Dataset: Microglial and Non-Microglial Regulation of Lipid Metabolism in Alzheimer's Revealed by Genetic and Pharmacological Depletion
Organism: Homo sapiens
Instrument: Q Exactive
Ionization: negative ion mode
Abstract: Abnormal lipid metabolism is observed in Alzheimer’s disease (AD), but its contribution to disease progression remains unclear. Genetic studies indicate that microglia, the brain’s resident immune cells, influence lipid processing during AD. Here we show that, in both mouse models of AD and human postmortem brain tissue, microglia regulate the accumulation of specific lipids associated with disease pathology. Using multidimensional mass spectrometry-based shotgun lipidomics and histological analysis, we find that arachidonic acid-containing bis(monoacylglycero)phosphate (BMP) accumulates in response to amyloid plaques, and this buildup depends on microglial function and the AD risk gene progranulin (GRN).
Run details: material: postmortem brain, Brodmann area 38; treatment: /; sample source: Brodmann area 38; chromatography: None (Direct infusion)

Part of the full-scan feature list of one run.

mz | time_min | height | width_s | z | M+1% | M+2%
711.472 | 1.67 | 5.4e5 | 4 | - | - | -
859.523 | 1.67 | 5.2e5 | 37 | - | - | -
728.004 | 1.67 | 5.1e5 | 4 | - | - | -
774.522 | 1.67 | 4.9e5 | 6 | - | - | -
602.504 | 1.67 | 4.7e5 | 6 | - | - | -
841.570 | 1.67 | 4.5e5 | 4 | - | - | -
599.494 | 1.67 | 3.6e5 | 4 | - | - | -
768.524 | 1.67 | 3.3e5 | 21 | - | - | -
818.575 | 1.67 | 2.4e5 | 12 | - | - | -
758.491 | 1.67 | 2.3e5 | 10 | - | - | -
810.553 | 1.67 | 2.0e5 | 9 | 1 | 65 | -
749.526 | 1.67 | 2.0e5 | 3 | - | - | -
600.489 | 1.67 | 2.0e5 | 12 | - | - | -
907.526 | 1.67 | 2.0e5 | 13 | - | - | -
826.542 | 1.67 | 1.9e5 | 4 | - | - | -
788.574 | 1.67 | 1.9e5 | 5 | - | - | -
822.572 | 1.67 | 1.7e5 | 5 | - | - | -
752.507 | 1.67 | 1.7e5 | 3 | - | - | -
846.541 | 1.67 | 1.6e5 | 5 | 1 | 54 | -
833.546 | 1.67 | 9.4e5 | 37 | - | - | -
673.475 | 1.67 | 1.9e5 | 4 | - | - | -
714.996 | 1.67 | 1.7e5 | 4 | - | - | -
787.561 | 1.67 | 1.5e5 | 14 | - | - | -
606.875 | 1.68 | 2.3e5 | 8 | 1 | 57 | -
617.867 | 1.68 | 1.7e5 | 3 | - | - | -
794.540 | 1.74 | 8.7e5 | 30 | - | - | -
598.491 | 1.74 | 7.5e5 | 20 | - | - | -
796.538 | 1.74 | 3.7e5 | 28 | - | - | -
722.446 | 1.74 | 2.4e5 | 35 | 1 | 45 | -
915.635 | 1.74 | 2.3e5 | 5 | - | - | -
885.586 | 1.74 | 2.1e5 | 13 | - | - | -
617.365 | 1.74 | 2.0e5 | 7 | - | - | -
629.541 | 1.74 | 1.6e5 | 7 | - | - | -
796.509 | 1.75 | 1.5e5 | 9 | - | - | -
819.510 | 1.77 | 3.0e5 | 18 | - | - | -
752.004 | 1.77 | 2.9e5 | 5 | 1 | 38 | -
885.496 | 1.77 | 1.9e5 | 6 | - | - | -
760.480 | 1.81 | 3.7e5 | 9 | - | - | -
722.966 | 1.81 | 3.0e5 | 13 | - | - | -
901.536 | 1.81 | 2.5e5 | 3 | - | - | -
678.459 | 1.81 | 2.1e5 | 14 | - | - | -
592.358 | 1.81 | 2.0e5 | 4 | - | - | -
826.509 | 1.81 | 2.0e5 | 7 | - | - | -
606.875 | 1.81 | 2.0e5 | 2 | - | - | -
889.569 | 1.81 | 1.9e5 | 11 | 1 | 33 | -
915.579 | 1.81 | 1.8e5 | 19 | - | - | -
721.496 | 1.81 | 2.0e5 | 10 | - | - | -
776.552 | 1.81 | 1.8e5 | 9 | 1 | 58 | -
831.530 | 1.81 | 1.5e5 | 3 | - | - | -
780.511 | 1.87 | 6.3e5 | 36 | - | - | -
941.796 | 1.87 | 2.0e5 | 15 | - | - | -
868.592 | 1.88 | 1.6e5 | 20 | - | - | -
850.547 | 1.89 | 6.0e5 | 10 | - | - | -
841.570 | 1.89 | 4.3e5 | 12 | - | - | -
740.507 | 1.89 | 2.5e5 | 3 | - | - | -
678.458 | 1.89 | 2.1e5 | 6 | - | - | -
922.648 | 1.89 | 1.8e5 | 7 | - | - | -
788.575 | 1.89 | 1.6e5 | 12 | - | - | -
817.495 | 1.90 | 2.5e5 | 25 | - | - | -
714.493 | 1.90 | 2.3e5 | 5 | - | - | -
915.489 | 1.90 | 2.3e5 | 6 | - | - | -
772.543 | 1.90 | 1.7e5 | 5 | - | - | -
796.511 | 1.90 | 1.6e5 | 14 | - | - | -
614.751 | 1.90 | 1.5e5 | 8 | - | - | -
710.966 | 1.90 | 1.5e5 | 5 | - | - | -
585.483 | 1.91 | 1.6e5 | 5 | - | - | -
905.649 | 1.92 | 2.6e5 | 10 | - | - | -
678.398 | 1.92 | 2.0e5 | 28 | - | - | -
678.460 | 1.92 | 1.7e5 | 6 | - | - | -
601.510 | 1.93 | 6.0e5 | 20 | 1 | 12 | -
751.540 | 1.93 | 2.7e5 | 5 | - | - | -
577.436 | 1.93 | 2.0e5 | 9 | - | - | -
835.483 | 1.93 | 1.9e5 | 24 | - | - | -
766.510 | 1.93 | 1.7e5 | 4 | - | - | -
874.600 | 1.93 | 1.7e5 | 10 | - | - | -
880.506 | 1.93 | 1.6e5 | 14 | - | - | -
683.587 | 1.93 | 1.6e5 | 3 | - | - | -
804.510 | 1.94 | 4.7e5 | 34 | - | - | -
887.601 | 1.94 | 3.6e5 | 14 | - | - | -
801.540 | 1.94 | 3.1e5 | 27 | - | - | -
628.538 | 1.94 | 2.8e5 | 16 | - | - | -
650.397 | 1.94 | 2.6e5 | 22 | 1 | 30 | -
620.915 | 1.94 | 2.4e5 | 7 | - | - | -
794.525 | 1.94 | 2.3e5 | 14 | - | - | -
594.875 | 1.94 | 2.2e5 | 9 | - | - | -
762.495 | 1.94 | 2.2e5 | 7 | 2 | 139 | -
841.569 | 1.94 | 3.9e5 | 5 | - | - | -
871.526 | 1.94 | 3.2e5 | 20 | - | - | -
734.966 | 1.94 | 2.7e5 | 6 | - | - | -
710.463 | 1.94 | 2.4e5 | 7 | - | - | -
728.506 | 1.94 | 2.3e5 | 5 | - | - | -
592.860 | 1.94 | 2.1e5 | 8 | - | - | -
581.366 | 1.94 | 1.6e5 | 3 | - | - | -
699.471 | 1.94 | 1.6e5 | 10 | 2 | 92 | -
565.514 | 2.00 | 1.7e5 | 4 | - | - | -
867.512 | 2.02 | 1.7e5 | 10 | - | - | -
836.570 | 2.04 | 1.3e6 | 27 | - | - | -
795.543 | 2.04 | 5.0e5 | 37 | - | - | -
841.569 | 2.04 | 4.7e5 | 6 | - | - | -
859.526 | 2.04 | 4.2e5 | 4 | - | - | -
